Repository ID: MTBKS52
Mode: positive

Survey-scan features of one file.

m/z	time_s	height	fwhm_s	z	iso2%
219.033	52	1.4e2	7	-	-
215.022	52	1.0e2	4	-	-
118.088	52	6.6e1	3	-	-
455.127	53	4.5e2	3	1	15
138.056	55	2.9e2	3	-	-
263.020	55	6.0e2	8	-	-
293.070	55	4.5e2	3	-	-
116.071	55	4.0e2	2	-	-
193.074	55	8.3e1	3	-	-
490.190	56	2.0e2	4	-	-
247.052	56	9.8e1	7	-	-
543.141	56	8.6e2	2	1	11
383.088	56	5.5e2	4	1	-
365.111	56	5.1e2	5	-	-
335.072	56	3.8e2	3	-	-
343.131	56	3.1e2	2	1	-
127.042	56	2.7e2	3	-	-
145.053	56	2.0e2	3	-	-
148.065	56	1.6e2	6	-	-
123.059	56	1.4e2	3	-	-
523.200	56	1.4e2	2	-	-
361.147	56	1.2e2	2	-	-
783.231	56	9.4e1	3	-	-
576.105	56	9.2e1	5	-	-
527.159	56	9.0e1	3	-	-
712.213	56	8.5e1	3	-	-
1066.333	56	6.6e1	3	1	-
441.110	56	6.5e1	3	-	-
276.123	57	3.6e2	3	-	-
484.127	57	1.2e2	3	-	-
707.229	57	1.2e2	3	-	-
163.065	57	1.1e2	2	-	-
279.056	57	9.4e1	4	-	-
366.120	57	8.7e1	5	-	-
558.098	57	8.5e1	3	-	-
1407.459	57	8.0e1	3	-	-
348.076	57	7.0e2	2	1	-
382.090	57	6.1e2	5	-	-
276.126	57	3.5e2	4	-	-
723.211	57	3.2e2	3	1	18
738.168	57	1.8e2	4	1	25
525.171	57	1.1e2	3	2	-
576.115	57	1.1e2	4	-	-
514.137	57	7.7e1	3	-	-
396.047	58	9.9e1	7	-	-
517.016	59	7.4e1	4	-	-
118.089	61	7.8e1	7	-	-
118.089	77	1.4e2	3	-	-
277.039	78	8.3e1	3	-	-
348.075	78	8.0e2	3	-	-
349.083	78	1.3e2	3	-	-
146.094	78	8.1e1	2	-	-
185.011	81	9.5e1	5	-	-
133.037	85	6.8e1	4	-	-
150.062	85	1.2e2	4	-	-
133.034	85	6.7e1	6	-	-
227.024	88	7.3e1	5	-	-
169.015	88	3.2e2	3	-	-
242.998	88	1.6e2	3	-	-
462.992	88	1.2e2	2	1	-
113.025	88	1.0e2	4	-	-
143.038	88	9.7e1	4	-	-
141.021	88	8.3e1	3	-	-
405.992	88	6.6e1	3	-	-
337.096	89	3.1e2	2	2	-
449.981	89	8.3e1	4	-	-
125.027	89	8.2e1	3	-	-
222.065	89	7.6e1	5	-	-
338.102	89	7.6e1	3	-	-
322.092	89	9.8e1	6	-	-
393.993	90	2.7e2	3	-	-
129.021	90	2.3e2	3	-	-
437.984	90	2.3e2	4	-	-
139.005	90	2.0e2	4	1	-
438.991	90	1.8e2	3	-	-
111.012	90	8.5e1	3	-	-
157.017	90	7.2e1	4	-	-
123.046	100	2.5e2	8	1	-
165.057	101	2.4e2	9	-	-
141.963	101	7.2e1	21	-	-
322.092	105	1.2e2	11	-	-
332.142	109	2.0e2	3	-	-
113.039	110	7.9e1	3	-	-
182.082	112	5.0e2	3	-	-
613.171	112	2.5e2	3	1	-
123.047	112	8.0e1	4	-	-
183.090	112	7.7e1	4	-	-
147.048	112	6.7e1	3	-	-
165.056	113	3.8e2	3	-	-
307.085	113	3.6e2	4	2	-
136.079	113	1.9e2	4	-	-
484.126	113	1.0e2	3	1	16
355.083	113	7.5e1	3	-	-
101.026	113	1.4e2	3	-	-
346.065	113	1.0e2	3	-	-
308.090	113	8.0e1	3	-	-
289.979	113	7.7e1	2	-	-
132.103	117	3.3e2	4	-	-
269.115	119	2.3e2	3	-	-
136.064	119	2.2e2	3	1	-
152.060	123	9.7e1	3	-	-
158.966	132	7.3e1	10	-	-
141.964	135	6.5e1	33	-	-
167.094	153	1.4e2	3	-	-
166.082	153	6.9e2	3	-	-
121.088	153	1.0e2	3	-	-
158.965	162	8.0e1	39	-	-
219.138	164	9.3e1	3	-	-
219.056	172	8.6e1	4	-	-
474.184	176	3.5e2	3	1	-
158.967	180	9.3e1	11	-	-
501.139	183	1.1e2	2	-	-
158.966	186	9.1e1	45	-	-
448.205	188	3.6e2	3	1	-
205.102	192	2.3e2	3	-	-
189.080	192	8.3e1	3	-	-
307.175	194	6.6e1	4	-	-
611.167	211	6.8e1	3	-	-
438.198	214	8.8e1	2	-	-
582.165	216	1.3e3	3	1	6
580.156	216	1.1e2	3	-	-
1161.322	216	1.1e2	3	-	-
563.156	216	8.8e1	3	-	-
613.154	216	7.6e1	3	-	-
449.120	220	8.4e1	4	-	-
408.191	226	8.5e1	3	-	-
595.183	227	1.9e2	2	1	-
581.155	228	4.5e3	7	-	-
613.156	228	1.1e2	6	-	-
408.188	231	1.1e2	3	-	-
563.148	231	1.1e2	5	-	-
634.081	231	8.5e1	3	-	-
582.165	232	1.3e3	7	1	-
1161.319	232	1.2e2	6	-	-
580.152	232	1.2e2	6	-	-
563.154	232	1.2e2	5	-	-
566.168	233	1.6e3	3	1	5
612.177	235	2.3e3	3	1	6
449.119	235	2.0e2	3	-	-
643.163	235	1.2e2	3	-	-
1221.350	235	1.0e2	3	-	-
1274.253	235	7.9e1	3	-	-
664.091	236	1.8e2	4	-	-
610.167	236	1.8e2	3	-	-
665.093	236	1.3e2	3	1	-
609.161	236	7.5e1	3	-	-
515.154	236	6.8e1	2	-	-
595.179	240	2.7e2	3	1	-
337.067	241	9.5e1	4	-	-
245.194	243	8.0e1	2	-	-
566.170	244	1.3e3	3	-	-
568.178	244	6.8e1	5	-	-
727.222	245	1.3e2	3	-	-
340.081	246	6.5e2	3	-	-
730.059	246	2.1e2	3	1	22
437.999	246	1.1e2	3	-	-
1068.139	246	8.5e1	2	1	-
434.030	246	8.1e1	4	1	-
438.007	246	9.7e1	6	-	-
449.111	247	1.7e3	2	-	-
450.122	247	4.2e2	3	-	-
566.169	250	2.1e3	4	1	-
1129.333	250	1.0e2	3	-	-
618.084	250	8.7e1	4	-	-
592.129	250	6.4e1	3	2	-
547.156	250	2.7e2	4	1	-
1183.252	250	8.8e1	3	1	-
181.055	252	7.7e1	3	1	-
648.090	257	1.9e2	3	-	-
596.181	257	3.2e3	3	1	-
433.121	257	3.9e2	3	1	-
649.099	257	1.7e2	4	-	-
1242.265	257	1.3e2	3	-	-
648.095	258	2.3e2	5	-	-
480.233	260	3.5e2	3	1	-
757.212	263	3.1e3	3	1	10
760.217	263	9.4e1	3	1	-
565.165	264	2.0e2	3	1	-
787.227	265	4.0e3	3	1	11
463.131	265	1.6e2	3	-	-
483.248	265	6.6e1	3	-	-
626.194	265	2.6e3	3	1	6
678.100	265	1.4e2	4	-	-
679.110	265	1.2e2	4	-	-
1302.287	265	6.4e1	3	-	-
480.233	267	2.8e2	3	1	-
482.251	270	1.7e2	3	-	-
683.163	272	3.9e2	4	1	10
433.124	273	4.5e2	3	1	-
757.215	274	8.3e1	3	1	-
339.080	279	2.9e2	3	-	-
341.145	279	9.9e1	3	-	-
520.205	279	9.2e1	3	1	-
503.204	280	3.5e2	4	-	-
757.212	280	1.6e2	3	1	-
593.162	280	8.2e1	3	-	-
787.227	281	9.2e1	3	-	-
147.048	281	8.5e1	3	-	-
331.161	282	6.8e1	3	-	-
463.133	283	3.6e2	3	1	-
